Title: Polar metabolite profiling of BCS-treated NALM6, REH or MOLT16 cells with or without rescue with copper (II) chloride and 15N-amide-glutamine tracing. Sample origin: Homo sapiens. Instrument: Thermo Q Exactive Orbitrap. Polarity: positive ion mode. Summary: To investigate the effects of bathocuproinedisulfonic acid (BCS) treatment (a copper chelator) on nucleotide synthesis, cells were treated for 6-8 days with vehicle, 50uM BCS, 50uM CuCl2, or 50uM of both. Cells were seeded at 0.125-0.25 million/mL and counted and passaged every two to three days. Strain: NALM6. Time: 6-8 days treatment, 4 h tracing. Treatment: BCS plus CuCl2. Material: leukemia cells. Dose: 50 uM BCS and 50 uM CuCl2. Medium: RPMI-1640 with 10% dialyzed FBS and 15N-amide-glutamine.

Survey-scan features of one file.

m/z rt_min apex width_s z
648.626 2.11 1.2e5 49 -
728.553 2.11 1.2e5 12 -
691.540 2.11 8.9e4 9 -
245.193 2.13 3.6e5 24 -
163.148 2.13 1.9e5 25 -
494.324 2.13 1.8e5 13 -
178.159 2.13 1.7e5 57 -
356.013 2.13 1.4e5 15 -
225.196 2.13 1.3e5 28 -
213.149 2.13 1.2e5 34 -
92.732 2.13 1.0e5 10 -
203.062 2.13 9.2e4 15 -
358.366 2.16 2.6e5 47 -
211.096 2.16 2.3e5 29 -
167.107 2.16 1.9e5 47 -
473.082 2.16 1.7e5 18 -
250.062 2.16 1.6e5 19 -
155.107 2.16 1.3e5 61 -
774.537 2.16 1.1e5 10 -
717.522 2.16 1.1e5 13 -
272.185 2.16 1.1e5 10 -
198.185 2.18 4.2e5 26 -
163.133 2.18 2.9e5 52 -
123.080 2.18 2.1e5 50 -
286.248 2.18 1.6e5 46 -
410.325 2.18 1.2e5 12 -
229.198 2.21 5.1e5 46 -
216.195 2.21 3.3e5 22 -
309.125 2.21 3.2e5 19 -
211.169 2.21 3.2e5 46 -
302.242 2.21 2.7e5 22 -
432.279 2.21 2.6e5 21 -
183.102 2.21 1.5e5 34 -
181.159 2.21 1.5e5 35 -
128.071 2.21 1.2e5 132 -
139.075 2.21 1.2e5 13 -
864.638 2.21 1.2e5 25 -
172.170 2.21 1.1e5 38 -
213.098 2.21 1.1e5 15 -
727.541 2.21 1.0e5 9 -
343.294 2.23 3.0e5 21 -
180.175 2.23 2.6e5 21 -
471.070 2.23 1.7e5 28 -
208.170 2.23 1.7e5 56 -
236.047 2.23 1.3e5 21 -
153.091 2.23 1.3e5 60 -
502.244 2.23 1.1e5 16 -
227.164 2.23 1.1e5 9 -
295.210 2.23 9.7e4 9 -
605.550 2.23 9.2e4 18 -
506.257 2.23 8.3e4 22 -
214.180 2.26 3.2e5 56 -
193.144 2.26 3.1e5 21 -
344.226 2.28 4.4e5 18 -
237.169 2.28 1.6e5 29 -
282.278 2.28 1.3e5 38 -
283.077 2.28 9.7e4 15 -
327.200 2.28 9.3e4 10 -
212.164 2.30 6.5e5 18 -
388.252 2.30 2.7e5 24 -
274.273 2.30 1.3e5 22 -
184.170 2.30 1.2e5 32 -
603.534 2.30 1.0e5 9 -
761.652 2.30 9.9e4 21 -
230.174 2.33 2.9e5 18 -
123.100 2.33 1.6e5 63 -
123.092 2.33 1.4e5 83 -
288.288 2.33 1.3e5 44 -
200.165 2.33 1.2e5 56 -
516.008 2.33 1.2e5 13 -
903.574 2.33 1.0e5 7 -
300.200 2.35 6.4e5 13 -
453.342 2.35 4.9e5 16 1
283.174 2.35 4.2e5 15 -
180.102 2.35 2.9e5 21 -
427.094 2.35 2.0e5 9 -
300.288 2.35 1.9e5 41 -
281.139 2.35 1.5e5 90 -
760.634 2.35 1.3e5 28 -
885.362 2.35 1.1e5 13 -
175.090 2.35 8.1e4 10 -
222.031 2.38 5.6e5 13 -
224.028 2.38 2.1e5 9 -
156.081 2.38 1.6e5 16 -
219.057 2.38 1.6e5 18 -
137.060 2.38 1.3e5 18 -
840.564 2.38 1.2e5 19 -
763.525 2.38 1.0e5 21 -
271.094 2.38 7.9e4 9 -
445.051 2.40 4.8e5 9 -
256.175 2.40 3.8e5 10 -
196.097 2.40 3.7e5 13 -
732.577 2.40 1.5e5 32 -
198.149 2.43 4.9e5 9 -
221.170 2.43 2.9e5 13 -
302.195 2.43 2.5e5 12 -
365.007 2.43 1.9e5 6 -
174.149 2.43 1.7e5 10 -
367.004 2.43 1.5e5 6 -
216.159 2.43 1.4e5 7 -
128.107 2.43 1.4e5 130 -
328.108 2.43 1.1e5 97 -
294.115 2.43 8.3e4 139 -
528.180 2.45 2.4e5 4 -
133.086 2.45 1.7e5 19 -
136.076 2.45 1.3e5 42 -
722.506 2.45 1.2e5 58 -
137.096 2.45 1.1e5 31 -
135.117 2.45 8.6e4 13 -
212.149 2.48 1.9e5 15 -
135.102 2.48 1.3e5 53 -
312.114 2.48 1.3e5 179 -
227.128 2.48 1.2e5 21 -
169.086 2.48 1.1e5 58 -
177.113 2.48 1.1e5 10 -
473.083 2.50 7.9e4 16 -
98.071 2.52 6.2e5 6 -
156.138 2.52 1.1e5 61 -
208.016 2.55 2.3e5 15 -
86.951 2.55 2.0e5 21 -
818.634 2.55 1.7e5 43 -
369.350 2.55 1.0e5 31 -
227.175 2.57 2.4e5 39 -
138.091 2.57 1.8e5 52 -
468.973 2.57 9.0e4 21 -
160.076 2.57 8.8e4 22 -
256.226 2.57 7.5e4 10 -
137.082 2.60 6.2e5 6 -
112.087 2.60 4.9e5 16 -
140.082 2.60 4.5e5 7 -
136.087 2.60 3.8e5 7 -
73.076 2.60 3.5e5 6 -
110.071 2.60 2.7e5 21 -
163.098 2.60 2.6e5 9 -
152.082 2.60 2.6e5 4 -
154.098 2.60 2.2e5 10 -
182.093 2.60 1.6e5 22 -
127.087 2.60 1.3e5 22 -
457.303 2.60 9.9e4 83 -
156.102 2.60 7.7e4 93 -
104.071 2.62 2.4e5 110 -
194.081 2.62 2.3e5 18 -
420.317 2.62 1.6e5 193 -
203.062 2.62 7.7e4 106 -
238.089 2.62 6.9e4 75 -
543.066 2.65 2.2e5 30 -
305.249 2.65 1.1e5 34 -
123.040 2.65 9.5e4 73 -
161.046 2.65 8.6e4 15 -
725.554 2.65 6.0e4 9 -
431.035 2.67 4.0e5 33 1
168.123 2.67 3.2e5 21 -
298.345 2.67 1.8e5 45 -
89.060 2.67 1.3e5 30 -
247.087 2.67 1.1e5 129 -
186.149 2.72 5.8e4 13 -
444.378 2.75 1.9e5 118 -
270.315 2.75 1.2e5 104 -
158.118 2.75 7.3e4 7 -
153.066 2.75 7.2e4 12 -
798.534 2.75 7.2e4 18 -
130.086 2.77 3.9e5 43 -
103.087 2.77 2.8e5 6 -
100.076 2.77 2.0e5 31 -
136.062 2.77 1.8e5 49 -
844.645 2.77 9.3e4 37 -
148.087 2.77 8.0e4 10 -
136.100 2.77 7.9e4 19 -
169.097 2.77 5.6e4 12 -
103.955 2.80 1.4e5 27 -
625.031 2.80 1.4e5 19 -
105.954 2.80 7.7e4 12 -
816.639 2.80 7.2e4 10 -
224.029 2.80 6.5e4 10 -
427.094 2.80 6.5e4 10 -
112.076 2.80 5.5e4 9 -
235.912 2.82 1.9e5 13 -
290.268 2.82 7.4e4 18 -
137.071 2.85 2.6e5 22 -
702.534 2.85 7.4e4 15 -
254.107 2.85 7.3e4 53 -
314.180 2.85 7.0e4 10 -
624.028 2.87 3.3e5 21 -
233.914 2.87 2.0e5 13 -
626.025 2.87 1.8e5 21 -
208.154 2.90 1.4e5 22 -
326.377 2.90 9.0e4 34 -
134.081 2.92 2.7e5 18 -
144.066 2.92 2.5e5 27 -
89.071 2.92 1.4e5 43 -
213.059 2.92 1.1e5 21 -
192.069 2.95 2.7e5 24 -
355.062 2.95 2.0e5 18 -
409.014 2.95 7.1e4 21 -
272.185 2.95 5.4e4 21 -
447.346 2.97 6.2e4 10 -
332.330 3.00 3.4e5 61 1
170.118 3.00 2.2e5 37 -
475.073 3.00 1.5e5 19 -
156.085 3.00 7.8e4 18 -
